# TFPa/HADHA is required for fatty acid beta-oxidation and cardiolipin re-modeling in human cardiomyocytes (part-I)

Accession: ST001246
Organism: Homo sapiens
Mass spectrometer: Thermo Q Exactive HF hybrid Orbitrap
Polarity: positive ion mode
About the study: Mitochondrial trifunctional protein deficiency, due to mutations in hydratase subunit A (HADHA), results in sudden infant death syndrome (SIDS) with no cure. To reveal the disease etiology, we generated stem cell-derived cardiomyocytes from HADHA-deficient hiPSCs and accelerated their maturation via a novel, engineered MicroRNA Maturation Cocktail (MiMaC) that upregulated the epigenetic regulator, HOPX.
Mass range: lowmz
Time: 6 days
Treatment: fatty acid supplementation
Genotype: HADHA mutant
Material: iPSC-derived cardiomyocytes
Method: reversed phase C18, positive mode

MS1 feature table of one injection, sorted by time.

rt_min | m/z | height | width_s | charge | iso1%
8.51 | 454.2929 | 6.3e4 | 2 | - | -
8.51 | 217.1048 | 5.4e4 | 3 | - | -
8.52 | 179.1431 | 9.4e4 | 22 | - | -
8.52 | 151.0303 | 9.0e4 | 6 | - | -
8.52 | 210.3129 | 1.7e5 | 4 | - | -
8.52 | 237.0760 | 1.5e5 | 4 | - | -
8.52 | 258.1154 | 5.6e4 | 8 | - | -
8.52 | 310.2008 | 4.8e4 | 5 | - | -
8.52 | 136.0216 | 4.7e4 | 3 | - | -
8.53 | 214.1122 | 1.8e5 | 6 | - | -
8.53 | 314.7793 | 1.5e5 | 9 | - | -
8.53 | 170.1175 | 5.6e4 | 5 | - | -
8.53 | 212.1972 | 5.4e4 | 4 | - | -
8.53 | 581.2994 | 4.8e4 | 4 | - | -
8.54 | 217.9690 | 1.8e5 | 5 | - | -
8.54 | 214.0632 | 1.1e5 | 2 | - | -
8.54 | 136.0618 | 5.7e4 | 39 | - | -
8.54 | 222.8792 | 5.5e4 | 4 | - | -
8.55 | 196.1546 | 7.1e4 | 4 | - | -
8.57 | 252.0456 | 1.4e5 | 8 | - | -
8.57 | 200.1919 | 1.4e5 | 14 | - | -
8.57 | 125.0710 | 1.1e5 | 2 | - | -
8.57 | 412.8530 | 4.6e4 | 7 | - | -
8.58 | 279.1734 | 2.4e5 | 7 | - | -
8.58 | 214.0334 | 2.2e5 | 11 | - | -
8.58 | 214.0657 | 1.6e5 | 7 | - | -
8.58 | 362.0177 | 1.2e5 | 5 | - | -
8.58 | 185.1149 | 1.6e5 | 2 | - | -
8.58 | 282.1678 | 1.1e5 | 3 | - | -
8.58 | 186.1854 | 9.3e4 | 5 | - | -
8.59 | 297.2897 | 1.4e5 | 4 | - | -
8.59 | 188.0613 | 9.3e4 | 4 | - | -
8.59 | 165.9256 | 5.6e4 | 10 | - | -
8.59 | 279.0939 | 5.4e4 | 3 | - | -
8.59 | 332.8399 | 5.1e4 | 5 | - | -
8.60 | 284.9103 | 1.1e5 | 2 | - | -
8.60 | 142.9386 | 1.1e5 | 2 | - | -
8.60 | 391.2995 | 5.8e4 | 3 | - | -
8.61 | 359.0995 | 1.1e5 | 30 | - | -
8.61 | 362.9260 | 5.8e4 | 4 | - | -
8.61 | 133.1416 | 4.9e4 | 15 | - | -
8.62 | 142.9964 | 1.7e5 | 10 | - | -
8.62 | 223.8838 | 1.2e5 | 2 | - | -
8.62 | 199.1827 | 7.9e4 | 5 | - | -
8.62 | 266.8494 | 5.3e4 | 3 | - | -
8.63 | 214.1472 | 2.1e5 | 22 | - | -
8.63 | 239.1487 | 1.2e5 | 6 | - | -
8.63 | 159.0267 | 5.7e4 | 4 | - | -
8.63 | 449.1534 | 4.9e4 | 4 | - | -
8.64 | 415.2725 | 1.7e5 | 12 | - | -
8.64 | 374.7343 | 1.2e5 | 6 | - | -
8.64 | 172.1526 | 5.3e4 | 10 | - | -
8.64 | 207.0922 | 5.3e4 | 5 | - | -
8.64 | 160.0145 | 5.2e4 | 12 | - | -
8.65 | 222.8791 | 6.3e4 | 5 | - | -
8.65 | 341.7979 | 5.3e4 | 4 | - | -
8.66 | 196.1590 | 1.9e5 | 4 | - | -
8.66 | 213.2284 | 1.8e5 | 4 | - | -
8.66 | 186.0536 | 1.6e5 | 3 | - | -
8.66 | 214.9554 | 1.6e5 | 5 | - | -
8.66 | 196.1446 | 1.3e5 | 12 | - | -
8.66 | 140.9036 | 5.0e4 | 5 | - | -
8.66 | 136.0216 | 4.8e4 | 5 | - | -
8.67 | 279.0940 | 4.8e4 | 3 | - | -
8.67 | 130.1533 | 2.3e5 | 14 | - | -
8.67 | 128.9536 | 1.3e5 | 2 | - | -
8.67 | 430.2436 | 6.5e4 | 25 | - | -
8.67 | 353.2658 | 5.8e4 | 3 | - | -
8.67 | 353.9860 | 5.5e4 | 10 | - | -
8.67 | 803.5425 | 5.5e4 | 5 | - | -
8.67 | 344.8660 | 5.0e4 | 2 | - | -
8.68 | 308.2074 | 8.3e4 | 8 | - | -
8.68 | 241.2223 | 5.7e4 | 4 | - | -
8.69 | 188.0616 | 1.2e5 | 7 | - | -
8.69 | 420.8849 | 5.8e4 | 3 | - | -
8.69 | 201.0583 | 5.1e4 | 3 | - | -
8.70 | 138.9065 | 1.1e5 | 8 | - | -
8.71 | 196.8651 | 1.8e5 | 8 | - | -
8.71 | 366.2501 | 5.7e4 | 3 | - | -
8.72 | 217.9678 | 1.7e5 | 22 | - | -
8.72 | 138.1277 | 1.3e5 | 4 | - | -
8.73 | 312.7821 | 5.6e4 | 16 | - | -
8.73 | 150.0232 | 7.3e4 | 7 | - | -
8.73 | 172.1332 | 6.0e4 | 9 | - | -
8.74 | 214.9534 | 2.3e5 | 4 | - | -
8.74 | 213.2315 | 2.2e5 | 10 | - | -
8.74 | 210.3138 | 1.8e5 | 15 | - | -
8.75 | 301.1945 | 1.9e5 | 9 | - | -
8.75 | 214.0331 | 1.9e5 | 4 | - | -
8.75 | 283.8398 | 1.3e5 | 3 | - | -
8.75 | 266.8494 | 1.2e5 | 4 | - | -
8.75 | 220.0511 | 1.1e5 | 14 | - | -
8.75 | 362.9263 | 5.5e4 | 10 | - | -
8.75 | 391.2998 | 5.5e4 | 4 | - | -
8.75 | 392.7954 | 4.7e4 | 5 | - | -
8.76 | 284.2777 | 6.7e4 | 17 | - | -
8.76 | 410.8563 | 6.6e4 | 6 | - | -
8.76 | 136.1121 | 6.3e4 | 25 | - | -
8.76 | 341.7980 | 5.6e4 | 5 | - | -
8.76 | 222.8791 | 4.9e4 | 4 | - | -
8.76 | 685.4347 | 6.5e4 | 10 | - | -
8.76 | 225.8814 | 5.7e4 | 7 | - | -
8.76 | 353.2655 | 4.9e4 | 3 | - | -
8.77 | 514.2231 | 5.3e4 | 3 | - | -
8.79 | 130.1496 | 7.0e4 | 7 | - | -
8.79 | 130.1057 | 5.7e4 | 3 | - | -
8.79 | 141.9587 | 5.1e4 | 2 | - | -
8.79 | 310.2009 | 4.8e4 | 10 | - | -
8.79 | 170.0270 | 4.7e4 | 2 | - | -
8.80 | 279.1450 | 2.4e5 | 12 | - | -
8.80 | 196.1590 | 1.8e5 | 9 | - | -
8.80 | 1055.2956 | 1.4e5 | 3 | - | -
8.80 | 217.1048 | 5.6e4 | 3 | - | -
8.80 | 170.1174 | 5.1e4 | 8 | - | -
8.81 | 199.1827 | 5.4e4 | 6 | - | -
8.81 | 186.1854 | 5.2e4 | 11 | - | -
8.81 | 140.9036 | 5.2e4 | 12 | - | -
8.81 | 449.3371 | 4.9e4 | 4 | - | -
8.82 | 196.1800 | 1.9e5 | 13 | - | -
8.82 | 415.2114 | 1.9e5 | 15 | - | -
8.82 | 1054.2946 | 1.8e5 | 4 | - | -
8.82 | 1056.2959 | 1.8e5 | 3 | 1 | 25
8.82 | 228.1960 | 1.2e5 | 3 | - | -
8.82 | 154.0443 | 1.1e5 | 17 | - | -
8.82 | 151.0965 | 9.3e4 | 14 | - | -
8.82 | 332.8401 | 4.9e4 | 6 | - | -
8.82 | 136.0216 | 4.7e4 | 11 | - | -
8.83 | 188.0618 | 1.0e5 | 5 | - | -
8.83 | 228.2324 | 8.4e4 | 26 | - | -
8.83 | 344.8658 | 4.7e4 | 2 | - | -
8.84 | 252.0457 | 1.4e5 | 10 | - | -
8.84 | 436.3259 | 8.4e4 | 17 | - | -
8.84 | 179.1431 | 6.4e4 | 5 | - | -
8.84 | 430.2436 | 6.2e4 | 2 | - | -
8.85 | 351.9885 | 1.1e5 | 12 | - | -
8.85 | 146.1539 | 1.1e5 | 4 | - | -
8.85 | 159.0265 | 7.6e4 | 11 | - | -
8.85 | 259.1472 | 5.7e4 | 5 | - | -
8.85 | 448.3497 | 1.2e5 | 12 | - | -
8.85 | 239.1487 | 1.1e5 | 14 | - | -
8.85 | 195.1859 | 5.4e4 | 7 | - | -
8.85 | 304.2098 | 5.3e4 | 3 | - | -
8.86 | 318.1182 | 1.9e5 | 2 | - | -
8.86 | 312.7821 | 6.9e4 | 8 | - | -
8.86 | 258.1153 | 5.0e4 | 5 | - | -
8.87 | 186.0445 | 6.0e4 | 14 | - | -
8.87 | 194.1488 | 5.8e4 | 2 | - | -
8.87 | 308.2072 | 5.4e4 | 4 | - | -
8.87 | 326.2233 | 4.9e4 | 4 | - | -
8.88 | 210.0841 | 1.4e5 | 5 | - | -
8.88 | 140.1434 | 9.5e4 | 2 | - | -
8.88 | 130.1542 | 2.1e5 | 4 | - | -
8.88 | 410.8561 | 5.7e4 | 9 | - | -
8.89 | 214.1123 | 1.8e5 | 12 | - | -
8.89 | 133.1417 | 4.7e4 | 3 | - | -
8.90 | 142.0038 | 2.3e5 | 3 | - | -
8.90 | 179.1431 | 1.0e5 | 2 | - | -
8.90 | 158.1903 | 5.8e4 | 3 | - | -
8.90 | 210.3125 | 1.8e5 | 4 | - | -
8.90 | 599.5024 | 5.7e4 | 3 | - | -
8.91 | 217.9696 | 1.6e5 | 4 | - | -
8.91 | 315.2100 | 1.2e5 | 9 | - | -
8.91 | 157.1699 | 6.2e4 | 16 | - | -
8.92 | 259.1471 | 6.5e4 | 2 | - | -
8.93 | 214.0323 | 1.9e5 | 17 | - | -
8.93 | 196.1590 | 1.8e5 | 9 | - | -
8.93 | 362.0175 | 1.1e5 | 4 | - | -
8.93 | 335.8686 | 5.9e4 | 7 | - | -
8.93 | 334.8370 | 4.7e4 | 4 | - | -
8.93 | 172.1526 | 5.8e4 | 13 | - | -
8.94 | 279.0938 | 5.8e4 | 6 | - | -
8.94 | 266.1471 | 5.7e4 | 5 | - | -
8.94 | 170.1173 | 4.9e4 | 7 | - | -
8.95 | 210.3135 | 1.7e5 | 9 | - | -
8.95 | 213.2303 | 1.7e5 | 4 | - | -
8.95 | 196.1779 | 1.7e5 | 9 | - | -
8.95 | 214.9541 | 1.7e5 | 4 | - | -
8.95 | 154.0443 | 1.1e5 | 2 | - | -
8.95 | 232.1139 | 7.0e4 | 5 | - | -
8.95 | 136.0871 | 5.6e4 | 4 | - | -
8.96 | 128.1070 | 1.2e5 | 3 | - | -
8.96 | 374.7347 | 6.1e4 | 7 | - | -
8.96 | 190.1222 | 5.3e4 | 5 | - | -
8.96 | 449.3369 | 1.3e5 | 4 | - | -
8.96 | 276.1984 | 1.0e5 | 2 | - | -
8.96 | 533.4426 | 5.8e4 | 4 | - | -
8.97 | 218.0844 | 1.9e5 | 7 | - | -
8.97 | 187.1262 | 1.1e5 | 5 | - | -
8.97 | 264.8526 | 6.3e4 | 5 | - | -
8.98 | 153.1386 | 2.1e5 | 17 | - | -
8.98 | 480.3954 | 1.4e5 | 3 | - | -
8.98 | 436.3258 | 9.3e4 | 5 | - | -
8.98 | 130.1677 | 6.6e4 | 3 | - | -
8.98 | 142.0975 | 5.4e4 | 8 | - | -
8.99 | 750.5576 | 2.4e5 | 8 | - | -
8.99 | 419.3153 | 1.7e5 | 7 | - | -
8.99 | 239.1488 | 1.3e5 | 8 | - | -
8.99 | 243.0195 | 9.9e4 | 6 | - | -
8.99 | 130.0500 | 9.5e4 | 19 | - | -
8.99 | 408.3108 | 5.4e4 | 4 | - | -
